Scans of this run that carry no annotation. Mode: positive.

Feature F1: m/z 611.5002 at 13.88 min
ProductMz: 161.138, 164.919, 194.079, 263.163, 264.167, 268.301, 313.286, 335.054, 340.375, 511.427, 608.630, 609.342, 609.483, 611.499
INTENSITY: 530, 426, 530, 464, 530, 501, 464, 473, 568, 785, 937, 1221, 937, 9999

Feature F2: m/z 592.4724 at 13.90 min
ProductMz: 188.106, 195.138, 202.121, 217.144, 241.181, 263.247, 294.277, 310.309, 548.413, 576.441, 577.435, 589.438, 590.474, 592.472
INTENSITY: 411, 516, 1546, 559, 497, 454, 405, 731, 1319, 3984, 614, 460, 1424, 9999

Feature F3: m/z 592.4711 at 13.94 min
ProductMz: 188.103, 202.122, 216.143, 217.143, 294.115, 548.409, 563.430, 576.442, 577.446, 589.448, 589.544, 590.406, 590.476, 592.473
INTENSITY: 619, 1286, 319, 660, 348, 964, 282, 4104, 1433, 289, 267, 315, 2184, 9999

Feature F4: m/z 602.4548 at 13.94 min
ProductMz: 293.139, 321.135, 322.139, 323.150, 334.141, 348.162, 474.296, 475.302, 502.325, 516.344, 517.348, 573.410, 587.438, 602.458
INTENSITY: 671, 923, 1016, 889, 441, 626, 760, 300, 311, 530, 371, 334, 445, 9999

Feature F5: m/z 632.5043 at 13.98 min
ProductMz: 117.092, 188.107, 202.123, 204.138, 268.302, 306.141, 310.143, 323.141, 324.158, 616.483, 629.472, 629.513, 630.493, 632.504
INTENSITY: 565, 565, 1981, 1120, 843, 695, 574, 565, 593, 1176, 611, 2805, 2176, 9999

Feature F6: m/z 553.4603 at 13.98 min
ProductMz: 133.090, 149.138, 153.164, 171.113, 187.141, 239.111, 247.035, 286.115, 533.557, 539.346, 550.629, 551.287, 551.534, 553.457
INTENSITY: 765, 707, 631, 975, 574, 822, 765, 650, 612, 765, 1911, 1033, 1013, 9999

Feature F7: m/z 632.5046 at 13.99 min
ProductMz: 151.073, 178.124, 202.121, 204.134, 216.140, 268.301, 307.265, 324.166, 338.177, 517.426, 588.433, 629.515, 630.491, 632.505
INTENSITY: 761, 879, 1621, 670, 580, 1033, 571, 607, 779, 707, 589, 2491, 2210, 9999

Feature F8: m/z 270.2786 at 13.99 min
ProductMz: 130.086, 167.103, 233.213, 235.140, 268.236, 268.267, 270.280
INTENSITY: 641, 833, 1025, 737, 1250, 545, 9999

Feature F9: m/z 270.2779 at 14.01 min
ProductMz: 83.085, 97.103, 139.145, 149.134, 151.144, 155.953, 170.040, 207.096, 268.270, 270.281
INTENSITY: 1068, 504, 356, 979, 653, 1009, 534, 475, 564, 9999

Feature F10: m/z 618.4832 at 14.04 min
ProductMz: 161.133, 188.110, 202.122, 569.502, 574.421, 590.453, 600.437, 602.455, 603.425, 603.458, 615.537, 616.466, 616.540, 618.486
INTENSITY: 559, 692, 817, 584, 667, 734, 684, 1101, 576, 784, 2885, 1418, 1501, 9999

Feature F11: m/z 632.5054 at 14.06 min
ProductMz: 149.128, 201.115, 202.123, 216.139, 307.130, 321.213, 331.260, 350.183, 415.356, 616.535, 628.461, 629.510, 630.494, 632.505
INTENSITY: 631, 1443, 1274, 3664, 789, 665, 597, 733, 1116, 676, 665, 3484, 2751, 9999

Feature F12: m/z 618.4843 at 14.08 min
ProductMz: 99.078, 202.121, 217.146, 232.131, 310.139, 321.129, 602.459, 603.428, 615.421, 615.490, 615.536, 616.435, 616.552, 618.485
INTENSITY: 434, 691, 683, 482, 723, 659, 1775, 803, 522, 892, 2746, 932, 1141, 9999

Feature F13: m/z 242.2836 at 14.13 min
ProductMz: 84.049, 139.116, 158.985, 162.903, 198.216, 199.227, 242.287
INTENSITY: 1218, 775, 849, 517, 1033, 1476, 9999

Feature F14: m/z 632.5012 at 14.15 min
ProductMz: 151.075, 172.072, 173.083, 188.107, 191.108, 201.115, 202.123, 216.138, 217.145, 347.258, 415.357, 629.507, 630.491, 632.504
INTENSITY: 962, 1102, 1088, 999, 992, 5200, 2895, 9999, 5878, 823, 4431, 1256, 1470, 8105

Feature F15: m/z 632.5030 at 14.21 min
ProductMz: 151.074, 188.108, 201.114, 202.122, 216.138, 217.145, 218.146, 310.146, 415.358, 416.362, 616.472, 629.510, 630.502, 632.504
INTENSITY: 1494, 760, 4672, 2390, 9999, 5414, 698, 539, 3857, 1149, 1002, 1311, 1079, 4826

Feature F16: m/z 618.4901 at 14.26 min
ProductMz: 294.112, 295.120, 308.125, 309.133, 322.142, 336.159, 350.177, 378.202, 392.223, 406.233, 602.457, 615.530, 616.475, 618.486
INTENSITY: 1919, 748, 1026, 763, 428, 361, 475, 753, 572, 418, 799, 459, 536, 9999

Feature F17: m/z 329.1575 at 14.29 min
ProductMz: 118.063, 121.063, 187.024, 207.117, 235.159, 263.884, 273.263, 283.146, 287.045, 327.160, 327.251, 327.299, 327.384, 329.155
INTENSITY: 901, 901, 766, 766, 1081, 721, 721, 946, 946, 3108, 1081, 1036, 946, 9999

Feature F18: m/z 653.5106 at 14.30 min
ProductMz: 87.042, 101.096, 117.090, 121.101, 200.126, 250.169, 287.176, 301.224, 307.948, 313.173, 650.461, 650.522, 651.505, 653.513
INTENSITY: 356, 475, 475, 258, 314, 258, 391, 391, 307, 272, 328, 412, 426, 9999

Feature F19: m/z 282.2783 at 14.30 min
ProductMz: 83.085, 96.086, 99.115, 149.131, 208.884, 231.901, 233.893, 247.247, 261.893, 279.909, 279.973, 280.270, 282.276
INTENSITY: 868, 868, 1146, 833, 764, 1077, 868, 695, 1077, 521, 660, 590, 9999

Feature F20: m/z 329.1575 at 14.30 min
ProductMz: 118.964, 124.084, 130.086, 141.088, 197.074, 207.119, 213.108, 229.899, 269.133, 292.090, 295.138, 315.056, 327.143, 329.159
INTENSITY: 1235, 916, 1036, 1195, 956, 956, 1514, 916, 1235, 1195, 1075, 1394, 1036, 9999

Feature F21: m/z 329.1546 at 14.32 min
ProductMz: 121.068, 123.117, 239.878, 252.916, 263.888, 266.890, 282.295, 282.908, 284.150, 286.145, 327.171, 327.212, 327.298, 329.156
INTENSITY: 739, 934, 1089, 739, 1167, 701, 1284, 1089, 1362, 1556, 895, 1362, 1012, 9999

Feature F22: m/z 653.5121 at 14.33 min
ProductMz: 118.964, 123.042, 155.108, 249.184, 264.277, 427.066, 525.353, 635.523, 650.543, 650.656, 651.309, 651.500, 651.538, 653.512
INTENSITY: 112, 143, 115, 118, 140, 177, 129, 118, 146, 126, 152, 292, 118, 9999

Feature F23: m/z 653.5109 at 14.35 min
ProductMz: 99.079, 233.176, 384.290, 387.255, 408.444, 496.334, 617.476, 617.559, 633.548, 638.625, 650.544, 651.492, 651.812, 653.511
INTENSITY: 176, 132, 185, 144, 159, 135, 173, 123, 132, 132, 156, 361, 132, 9999

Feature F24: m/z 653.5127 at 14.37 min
ProductMz: 109.099, 117.091, 175.135, 235.168, 253.873, 264.266, 275.166, 598.865, 650.536, 651.446, 651.488, 651.548, 651.585, 653.510
INTENSITY: 264, 477, 252, 247, 297, 241, 258, 252, 337, 370, 381, 269, 252, 9999

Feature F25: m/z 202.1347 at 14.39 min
ProductMz: 75.054, 95.061, 120.057, 156.092, 161.090, 179.981, 183.127, 197.994, 202.134
INTENSITY: 1473, 1205, 9999, 1250, 536, 982, 893, 1250, 9555

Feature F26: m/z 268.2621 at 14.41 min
ProductMz: 83.084, 87.043, 107.050, 126.134, 181.990, 210.223, 223.116, 226.253, 227.254
INTENSITY: 7635, 3055, 2916, 4442, 3609, 4442, 1943, 9999, 4303

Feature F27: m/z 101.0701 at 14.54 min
ProductMz: 83.084, 101.070
INTENSITY: 841, 9999

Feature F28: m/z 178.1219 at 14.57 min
ProductMz: 80.947, 96.079, 119.045, 123.118, 135.923, 136.069, 178.120
INTENSITY: 839, 499, 1700, 590, 1179, 748, 9999

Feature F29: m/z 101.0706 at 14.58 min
ProductMz: 100.076, 100.110, 101.071, 101.109
INTENSITY: 882, 2688, 9999, 924

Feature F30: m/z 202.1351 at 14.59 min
ProductMz: 120.020, 120.057, 123.116, 133.964, 179.946, 179.978, 202.134
INTENSITY: 1185, 9999, 638, 729, 699, 851, 8417

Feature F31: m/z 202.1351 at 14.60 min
ProductMz: 114.947, 120.056, 121.059, 122.054, 123.118, 135.005, 142.086, 142.135, 143.144, 146.119, 161.093, 177.958, 179.982, 202.135
INTENSITY: 289, 9999, 289, 1145, 342, 250, 237, 395, 263, 224, 171, 263, 566, 7104

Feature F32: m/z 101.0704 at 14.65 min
ProductMz: 83.085, 101.070
INTENSITY: 391, 9999

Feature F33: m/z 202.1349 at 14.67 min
ProductMz: 120.057, 122.052, 132.963, 151.982, 155.973, 156.979, 159.943, 165.954, 167.967, 174.995, 177.955, 177.977, 178.957, 202.136
INTENSITY: 9999, 795, 481, 649, 2029, 1506, 481, 565, 502, 586, 1255, 920, 732, 9223

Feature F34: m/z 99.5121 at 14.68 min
ProductMz: 87.003, 87.980, 88.004, 89.000, 96.010, 97.009, 97.110, 98.009
INTENSITY: 3493, 967, 2379, 2416, 1041, 9999, 781, 1599

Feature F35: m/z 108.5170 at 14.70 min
ProductMz: 77.993, 86.007, 87.004, 89.949, 96.006, 97.011, 98.012, 99.946
INTENSITY: 3195, 3401, 2990, 3195, 2783, 7216, 9999, 1443

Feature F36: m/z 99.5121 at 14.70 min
ProductMz: 74.936, 84.942, 87.003, 88.004, 89.002, 90.945, 96.011, 97.010, 97.991, 98.007
INTENSITY: 308, 308, 859, 859, 1960, 374, 2114, 9999, 573, 2951

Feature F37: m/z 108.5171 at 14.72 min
ProductMz: 77.990, 86.008, 87.003, 88.004, 89.006, 89.030, 94.013, 96.009, 97.007, 98.015, 98.951, 99.923, 105.016, 107.016
INTENSITY: 829, 2182, 9999, 2016, 1243, 939, 1658, 8261, 1492, 4943, 608, 912, 3176, 1437

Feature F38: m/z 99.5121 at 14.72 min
ProductMz: 74.939, 77.999, 78.999, 82.995, 87.005, 88.004, 89.003, 90.045, 94.116, 95.091, 96.009, 97.009, 98.007
INTENSITY: 1335, 2018, 1603, 890, 4926, 7153, 623, 653, 415, 861, 9999, 6440, 5400

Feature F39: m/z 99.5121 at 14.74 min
ProductMz: 83.996, 87.004, 88.006, 89.002, 90.948, 96.008, 97.009, 98.007
INTENSITY: 550, 6386, 6069, 1416, 1966, 5497, 9999, 676

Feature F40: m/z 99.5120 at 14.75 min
ProductMz: 78.002, 78.996, 83.998, 87.004, 87.085, 87.102, 88.005, 90.011, 90.947, 92.951, 96.009, 96.054, 97.010, 98.008
INTENSITY: 1349, 831, 463, 6469, 422, 313, 3215, 449, 749, 763, 5981, 463, 9999, 1008

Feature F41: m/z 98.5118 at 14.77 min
ProductMz: 84.950, 86.005, 87.004, 87.108, 88.003, 90.943, 95.010, 96.009, 97.008
INTENSITY: 702, 1900, 6035, 1116, 1116, 1777, 1280, 9999, 6816

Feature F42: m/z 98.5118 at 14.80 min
ProductMz: 77.995, 86.007, 87.004, 88.003, 89.940, 95.012, 96.009
INTENSITY: 488, 1870, 6816, 1572, 298, 1437, 9999

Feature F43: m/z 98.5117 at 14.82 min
ProductMz: 77.999, 86.007, 87.004, 88.949, 90.947, 95.010, 96.009, 96.087, 97.009
INTENSITY: 285, 225, 9999, 207, 1037, 562, 5722, 294, 553

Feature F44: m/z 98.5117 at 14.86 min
ProductMz: 78.001, 86.008, 87.003, 87.976, 89.998, 90.947, 94.999, 95.014, 96.009, 96.921, 97.009
INTENSITY: 267, 467, 9999, 234, 200, 1042, 240, 428, 8710, 267, 915

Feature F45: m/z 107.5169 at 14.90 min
ProductMz: 86.006, 87.007, 95.014, 96.009, 104.015, 105.019
INTENSITY: 9999, 3762, 2573, 5444, 2971, 4555

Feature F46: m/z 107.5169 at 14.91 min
ProductMz: 77.002, 86.006, 87.003, 95.012, 96.008
INTENSITY: 2575, 4167, 4318, 9999, 5380

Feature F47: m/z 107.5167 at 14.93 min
ProductMz: 85.993, 86.007, 88.954, 95.009, 95.048, 96.011, 97.953, 98.935, 99.011, 104.016
INTENSITY: 3647, 9291, 5175, 9999, 3293, 4353, 2470, 1765, 2705, 3530

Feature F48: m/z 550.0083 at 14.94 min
ProductMz: 115.959, 116.961, 131.971, 133.969, 151.980, 247.932, 321.930, 517.986, 526.000, 526.502, 526.991, 527.495, 538.499, 545.961
INTENSITY: 3637, 380, 394, 3427, 738, 570, 516, 459, 434, 423, 9999, 2361, 792, 541

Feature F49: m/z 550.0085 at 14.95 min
ProductMz: 115.960, 131.976, 133.969, 453.949, 525.995, 526.993, 527.497, 527.991, 537.502, 537.999, 538.500, 539.002, 539.502, 539.999
INTENSITY: 816, 339, 727, 382, 905, 9999, 3020, 678, 1307, 282, 9584, 1808, 865, 284

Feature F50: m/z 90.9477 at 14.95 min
ProductMz: 77.999, 79.999, 81.936, 82.944, 86.008, 87.004, 87.027, 87.076, 88.023, 89.002, 90.948
INTENSITY: 823, 154, 446, 101, 138, 9999, 142, 134, 134, 106, 1805

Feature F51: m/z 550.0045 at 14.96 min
ProductMz: 74.934, 115.959, 133.970, 151.982, 247.931, 250.911, 321.932, 470.985, 525.997, 526.993, 527.494, 527.997, 536.997, 538.499
INTENSITY: 319, 1374, 1276, 307, 573, 307, 401, 525, 446, 9999, 2468, 848, 303, 487

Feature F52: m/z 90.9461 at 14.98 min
ProductMz: 77.999, 81.937, 87.004, 88.006, 90.947
INTENSITY: 716, 365, 9999, 121, 1393

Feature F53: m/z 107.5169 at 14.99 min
ProductMz: 77.002, 77.999, 82.995, 86.006, 87.004, 90.948, 95.012, 96.009, 97.010, 97.950, 99.014, 99.949, 104.017, 105.014
INTENSITY: 513, 1443, 481, 1660, 9999, 1091, 1219, 7499, 449, 633, 690, 1716, 313, 481

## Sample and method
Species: Mus musculus
MS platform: maXis
Health: autism spectrum disorder model
Project: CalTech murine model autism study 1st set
